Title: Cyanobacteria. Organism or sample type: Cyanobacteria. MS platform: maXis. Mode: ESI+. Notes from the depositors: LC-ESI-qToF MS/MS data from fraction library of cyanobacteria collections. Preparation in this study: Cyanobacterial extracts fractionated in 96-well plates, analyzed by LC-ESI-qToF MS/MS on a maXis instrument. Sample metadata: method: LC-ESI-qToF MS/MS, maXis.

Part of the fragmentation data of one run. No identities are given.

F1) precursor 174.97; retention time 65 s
83.22,7
90.48,10
97.99,54
98.99,7
99.49,29
106.96,14
107.00,51
108.49,30
108.99,12
116.00,100
116.50,7
117.00,14
117.50,22
125.01,21
128.07,8
134.98,10
137.00,48
137.50,13
137.57,7
138.00,28
146.01,40
146.51,23
147.00,15
149.52,7
155.51,8
156.96,15
157.51,7
174.97,12

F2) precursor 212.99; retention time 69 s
90.48,9
90.50,10
97.99,16
99.49,16
107.00,24
108.00,11
108.49,26
116.00,43
117.00,8
117.10,8
117.50,15
118.50,8
124.97,9
133.10,7
135.06,15
137.00,48
138.50,9
140.97,8
146.00,100
147.00,8
155.01,8
157.51,11
163.04,7
176.01,48
177.01,8
178.94,9
182.63,8
194.94,8

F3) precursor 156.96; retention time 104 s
90.48,16
90.99,8
97.99,20
99.49,8
106.96,9
107.00,57
107.50,7
108.49,29
115.06,9
115.97,8
116.00,100
116.50,7
116.98,18
117.00,22
117.50,15
118.00,7
119.69,9
124.97,12
125.01,23
133.98,20
134.98,8
137.50,21
138.49,8
139.01,8
140.99,8
142.99,9
146.01,55
147.00,13

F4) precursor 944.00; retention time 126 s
234.11,8
294.93,8
760.76,10
798.63,17
799.00,9
852.15,8
856.67,9
872.03,5
881.61,11
943.99,100

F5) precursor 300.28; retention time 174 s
79.79,8
141.02,7
145.11,10
162.98,8
187.03,8
188.99,10
208.94,8
220.93,7
221.12,8
222.16,8
224.95,10
225.18,8
228.16,7
235.16,8
236.17,7
237.46,8
238.92,7
239.24,8
240.98,9
241.21,8
257.25,9
257.98,9
264.23,11
285.17,9
291.09,7
294.19,9
300.20,9
300.28,100

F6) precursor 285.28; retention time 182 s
63.41,7
100.39,8
111.08,7
134.94,9
140.15,11
162.97,12
162.99,7
178.12,12
184.95,7
186.45,7
187.18,7
205.13,100
206.13,22
207.10,13
207.14,7
209.12,8
212.09,8
215.03,6
219.09,7
225.02,9
229.07,9
234.13,7
246.93,6
247.24,8
264.01,6
267.13,6
272.54,9
285.19,6

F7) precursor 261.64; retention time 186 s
97.03,6
98.00,9
101.00,8
107.97,9
120.09,7
138.99,8
142.02,8
154.99,6
156.14,9
162.97,7
173.99,8
183.14,100
184.03,10
184.14,21
185.14,6
194.03,7
201.06,8
201.15,11
220.52,8
223.09,13
224.24,9
226.92,8
236.99,7
240.53,9
241.10,9
252.64,10
259.20,8
261.64,8

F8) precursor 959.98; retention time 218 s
168.06,9
196.00,8
259.13,6
301.19,7
400.61,8
433.13,8
726.84,9
726.93,6
732.69,9
739.69,7
770.56,10
782.84,7
787.78,6
799.78,7
827.82,7
835.10,10
841.58,6
867.63,7
874.78,6
876.24,8
877.67,6
883.94,6
893.74,8
901.19,9
907.55,9
931.14,7
959.77,9
959.97,100

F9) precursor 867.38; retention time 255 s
453.17,100
454.17,24
455.17,15

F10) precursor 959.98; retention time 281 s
107.97,5
226.94,5
303.07,5
438.18,5
675.66,5
731.71,5
773.66,5
775.60,5
780.65,4
789.71,5
799.71,6
813.83,6
820.70,5
843.88,6
854.15,6
864.10,5
882.21,5
884.10,5
890.64,6
900.75,6
901.10,8
917.58,6
948.74,5
959.97,100
960.10,6

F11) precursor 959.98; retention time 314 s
51.99,6
195.11,5
301.17,6
345.23,6
438.16,6
694.71,6
696.10,6
715.73,5
734.96,6
750.37,6
752.30,5
805.20,6
818.15,8
823.64,6
830.75,7
834.19,7
837.77,7
842.74,5
844.81,6
857.72,5
858.21,6
877.33,6
882.71,7
882.90,5
893.36,5
920.33,6
948.45,6
959.96,100

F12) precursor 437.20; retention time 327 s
137.13,7
248.37,6
288.92,7
301.19,9
302.00,8
304.16,6
311.47,9
314.94,8
324.55,6
324.92,7
349.94,7
357.04,7
360.90,6
364.00,10
366.41,7
367.47,8
368.88,7
378.86,7
379.86,6
380.55,6
394.90,6
396.85,7
414.85,6
431.09,7
433.87,7
437.10,7
437.19,100
437.40,8

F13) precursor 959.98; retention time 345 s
77.03,5
132.99,5
269.19,5
474.83,6
521.28,5
706.17,5
720.28,5
732.91,5
781.83,6
788.25,5
795.65,7
801.89,6
802.21,6
803.12,5
826.01,5
853.95,5
856.63,5
861.31,5
863.18,7
865.66,5
868.15,5
872.22,5
888.71,5
901.69,5
904.79,7
942.94,5
950.61,6
959.96,100

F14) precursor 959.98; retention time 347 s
305.18,7
452.26,6
527.09,4
652.68,4
689.43,5
736.71,5
744.81,5
786.16,6
821.66,7
827.10,6
831.12,4
836.61,5
850.64,5
851.69,4
861.61,5
866.31,6
870.11,5
870.96,4
874.48,5
876.63,5
884.68,4
889.68,4
892.77,7
893.24,4
934.55,5
938.90,5
959.96,100
960.05,12

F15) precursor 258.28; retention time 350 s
110.10,6
121.10,6
122.98,8
133.10,8
134.94,7
137.10,6
163.14,7
164.98,6
170.02,7
186.10,9
189.16,6
190.02,6
190.17,6
200.92,5
207.17,9
216.92,5
230.93,9
234.94,9
238.97,8
243.18,6
254.95,8
256.26,13
256.30,5
258.28,100

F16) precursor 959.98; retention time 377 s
133.98,6
238.01,7
315.13,7
484.33,6
531.29,6
548.87,6
626.86,6
669.19,7
699.89,7
713.81,6
746.67,8
751.18,6
822.68,8
837.73,6
842.14,6
849.26,7
866.67,7
869.73,9
872.18,6
874.70,8
877.19,8
878.79,9
885.56,6
939.81,6
959.59,6
959.96,100

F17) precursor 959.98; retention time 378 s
174.11,7
301.18,5
556.16,6
629.23,7
698.71,5
755.69,6
760.69,5
762.30,6
772.13,5
797.70,7
802.27,5
814.74,6
829.30,6
837.02,7
842.83,6
843.76,5
851.66,6
853.26,6
857.99,5
862.64,5
864.61,5
868.25,5
870.62,6
874.26,6
876.33,5
880.16,7
892.93,5
959.96,100

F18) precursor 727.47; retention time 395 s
183.10,6
295.15,5
301.14,6
444.77,5
479.29,6
551.82,6
570.78,7
582.42,6
605.27,5
616.30,6
642.35,7
663.32,6
694.53,5
727.46,100
727.61,6
727.68,4

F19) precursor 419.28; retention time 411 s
132.08,1
167.03,1
172.06,1
220.10,1
272.15,1
291.97,1
293.13,2
293.20,1
294.14,1
302.87,1
305.20,1
319.17,1
320.15,1
326.16,1
332.95,1
333.16,2
336.81,1
338.42,1
350.41,1
350.89,2
352.43,1
362.88,1
373.21,1
373.84,1
417.30,1
419.18,24
419.28,100
419.47,1

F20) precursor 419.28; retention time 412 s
111.05,1
122.01,1
127.03,1
127.11,1
135.08,1
152.16,1
193.65,1
223.09,1
282.59,1
285.10,1
293.13,2
293.40,1
297.28,1
300.92,2
310.90,1
329.24,1
340.21,1
343.20,1
345.91,1
353.00,1
371.31,1
375.13,1
375.88,1
401.73,1
417.25,1
419.18,28
419.28,100
419.35,2

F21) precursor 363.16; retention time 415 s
158.97,6
160.01,5
226.95,6
227.96,5
249.18,5
279.04,5
281.16,6
281.96,7
286.31,6
292.89,5
300.50,5
300.87,4
311.51,6
317.09,6
331.03,7
338.91,5
349.67,8
360.25,5
361.18,10
361.26,4
363.16,100
363.25,10
363.32,6

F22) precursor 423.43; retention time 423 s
116.84,10
135.06,7
220.93,15
232.95,9
237.13,11
288.92,15
295.20,9
302.90,7
308.86,7
312.11,9
319.94,11
354.90,8
375.09,7
376.89,9
379.85,8
380.07,8
382.98,7
385.94,8
396.40,9
399.39,7
407.32,9
420.17,9
420.22,9
420.28,7
420.68,7
421.19,14
421.28,8
423.43,100

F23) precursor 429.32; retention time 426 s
113.09,10
204.06,11
226.95,13
227.96,6
294.92,8
328.90,8
332.24,6
335.92,7
350.89,8
353.89,6
358.97,9
362.86,6
362.94,7
363.16,8
365.06,6
370.21,6
385.17,7
388.08,6
429.32,100

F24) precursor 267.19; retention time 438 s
98.68,21
129.01,19
154.94,19
156.97,20
159.13,24
214.02,27
262.06,19
265.15,21
267.01,20
267.09,20
267.19,100

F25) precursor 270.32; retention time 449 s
63.93,4
120.09,5
123.11,6
127.07,5
171.12,5
184.09,5
187.07,4
190.12,5
198.00,5
207.02,6
230.25,5
250.64,5
251.93,5
253.02,6
270.27,6
270.32,100

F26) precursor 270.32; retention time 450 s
54.58,5
134.93,7
142.96,5
158.96,5
164.05,5
192.10,5
195.10,6
205.13,6
223.85,5
224.91,5
232.90,5
233.04,5
237.17,7
238.62,6
238.93,6
240.61,5
242.93,6
243.51,5
246.43,7
247.15,6
251.19,5
253.18,5
265.08,5
270.28,4
270.32,100

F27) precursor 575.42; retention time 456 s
90.97,7
113.96,8
115.96,11
171.04,9
263.15,9
288.92,7
291.15,7
302.90,9
305.18,8
349.17,7
352.24,9
362.17,8
362.27,11
362.94,7
432.85,7
460.85,7
462.84,7
480.82,6
485.82,6
491.09,7
506.85,8
528.88,8
531.78,7
536.36,7
548.82,7
566.25,7
573.48,7
575.41,100

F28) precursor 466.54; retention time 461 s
158.97,8
199.12,8
226.95,7
236.15,7
242.13,7
242.28,6
243.30,7
252.95,6
262.93,9
263.13,7
265.96,7
284.17,7
307.14,7
324.74,6
397.28,10
404.84,9
408.14,8
419.89,9
422.88,8
424.51,9
443.16,7
463.29,7
464.20,8
464.30,6
464.87,5
466.32,6
466.54,100
466.60,6

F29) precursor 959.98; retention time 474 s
188.51,8
284.94,8
302.19,9
414.86,8
486.88,9
509.92,9
534.87,12
538.36,10
562.27,9
710.22,8
712.91,8
744.33,10
759.26,9
760.09,9
777.34,10
847.76,9
848.20,8
868.69,8
872.25,10
880.20,9
884.77,9
897.70,10
899.72,9
921.70,9
924.59,10
927.59,9
957.60,10
959.96,100

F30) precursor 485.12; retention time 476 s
101.01,7
191.15,6
200.92,6
206.06,6
225.10,6
226.95,11
235.12,6
284.07,6
288.93,6
310.90,6
330.91,6
350.88,7
398.83,6
404.86,7
416.86,5
419.18,5
441.28,5
454.70,7
454.88,6
461.28,6
469.26,6
469.45,6
482.29,6
482.31,10
482.79,6
482.82,10
485.11,100
485.29,9
